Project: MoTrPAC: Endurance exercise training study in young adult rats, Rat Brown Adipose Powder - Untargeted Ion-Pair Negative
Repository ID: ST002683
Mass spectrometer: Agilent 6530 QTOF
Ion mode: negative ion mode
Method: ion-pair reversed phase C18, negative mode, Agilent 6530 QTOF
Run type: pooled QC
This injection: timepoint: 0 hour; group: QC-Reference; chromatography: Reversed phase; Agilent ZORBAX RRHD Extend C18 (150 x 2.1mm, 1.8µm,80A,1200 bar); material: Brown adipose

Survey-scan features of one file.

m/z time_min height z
231.943 16.33 7.6e3 -
351.252 16.33 6.2e3 -
354.226 16.33 5.5e3 -
868.064 16.33 3.7e3 -
763.561 16.33 1.9e3 -
566.102 16.35 3.2e3 -
569.357 16.35 3.1e3 -
557.321 16.35 2.1e3 -
953.041 16.37 3.7e3 -
352.250 16.37 3.1e3 -
494.328 16.37 2.7e3 -
491.326 16.37 1.9e3 -
492.319 16.38 4.2e3 1
651.079 16.38 3.3e3 -
1039.233 16.38 3.0e3 -
954.255 16.38 2.4e3 -
1075.968 16.38 1.8e3 -
391.291 16.40 2.6e3 -
812.001 16.40 2.2e3 -
835.049 16.40 2.2e3 1
443.248 16.42 4.2e3 1
596.393 16.42 3.2e3 1
506.244 16.42 2.7e3 -
444.316 16.42 2.5e3 -
600.371 16.42 2.2e3 -
750.072 16.42 2.0e3 -
637.518 16.43 6.0e3 1
615.536 16.43 3.6e3 -
489.178 16.43 3.2e3 -
390.311 16.43 2.9e3 -
616.539 16.43 2.5e3 -
854.301 16.43 2.2e3 -
981.956 16.43 1.9e3 -
474.246 16.45 4.1e3 -
386.327 16.45 4.0e3 1
599.368 16.47 7.6e3 -
467.288 16.47 2.9e3 -
722.042 16.47 2.0e3 -
1009.831 16.47 2.0e3 1
357.281 16.48 4.8e3 1
861.504 16.48 2.6e3 1
1124.209 16.48 2.5e3 -
481.124 16.50 3.1e3 1
417.323 16.53 3.0e3 -
539.505 16.53 2.7e3 -
451.159 16.53 2.6e3 -
125.982 16.53 1.9e3 -
665.095 16.56 2.4e3 -
495.301 16.56 1.9e3 -
748.486 16.58 3.4e3 -
716.459 16.58 2.0e3 1
459.329 16.60 4.9e3 1
571.373 16.61 3.2e3 1
572.312 16.65 3.4e3 1
377.267 16.65 3.0e3 -
380.242 16.66 4.1e3 1
415.325 16.78 2.4e3 -
333.280 16.80 6.6e3 1
544.281 16.81 5.1e3 -
891.269 16.83 5.8e3 1
1061.223 16.83 3.7e3 1
365.266 16.85 6.0e3 -
976.246 16.85 5.7e3 1
368.242 16.85 4.7e3 1
1146.202 16.85 3.7e3 1
633.362 16.85 2.6e3 -
861.603 16.86 4.4e3 -
369.300 16.86 2.6e3 -
948.554 16.90 3.5e3 1
906.482 16.90 3.4e3 -
494.328 16.90 2.7e3 -
860.600 16.91 5.9e3 -
484.277 16.91 4.4e3 1
662.353 16.91 3.4e3 1
613.384 16.93 4.0e3 -
936.518 16.93 3.1e3 -
747.328 16.93 2.1e3 -
792.521 16.93 2.0e3 -
610.409 16.93 1.9e3 -
729.647 16.95 5.2e3 -
1118.508 16.95 2.0e3 1
793.577 16.98 2.3e3 -
359.295 17.01 5.0e3 1
462.201 17.01 2.7e3 -
613.559 17.03 5.4e3 1
532.248 17.03 3.2e3 -
453.220 17.05 6.3e3 1
674.496 17.05 5.5e3 1
983.817 17.05 5.1e3 1
1029.875 17.05 4.4e3 1
895.771 17.05 4.0e3 1
535.222 17.05 3.1e3 -
1076.437 17.05 1.8e3 -
957.800 17.06 2.5e3 1
538.198 17.06 2.3e3 -
529.273 17.06 2.0e3 -
572.312 17.11 3.5e3 1
564.345 17.11 2.6e3 1
1011.856 17.15 5.0e3 1
476.262 17.15 4.1e3 -
491.192 17.15 3.4e3 -
473.286 17.16 3.3e3 -
668.403 17.16 3.2e3 1
479.236 17.16 3.2e3 -
605.406 17.16 2.5e3 -
1037.879 17.16 2.3e3 1
1055.889 17.16 2.3e3 1
1009.835 17.16 2.0e3 1
545.283 17.18 2.4e3 1
928.538 17.18 1.9e3 -
1114.478 17.20 2.5e3 -
383.318 17.20 2.2e3 -
818.588 17.21 2.6e3 -
861.572 17.25 4.9e3 -
446.332 17.28 3.8e3 1
373.311 17.28 2.5e3 -
744.606 17.30 2.2e3 -
706.378 17.30 1.9e3 -
590.444 17.30 1.9e3 -
684.397 17.31 6.2e3 1
621.401 17.31 4.6e3 1
862.572 17.31 2.2e3 -
862.627 17.33 2.0e3 -
701.594 17.35 2.8e3 -
472.346 17.36 2.9e3 -
352.245 17.36 2.5e3 -
778.582 17.36 1.9e3 -
886.568 17.38 5.7e3 -
886.609 17.38 4.7e3 -
382.256 17.40 2.4e3 -
965.910 17.40 1.9e3 1
379.282 17.40 1.9e3 -
626.548 17.43 2.4e3 -
873.576 17.43 1.9e3 -
703.595 17.45 2.3e3 -
335.295 17.46 6.9e3 -
911.581 17.46 2.1e3 -
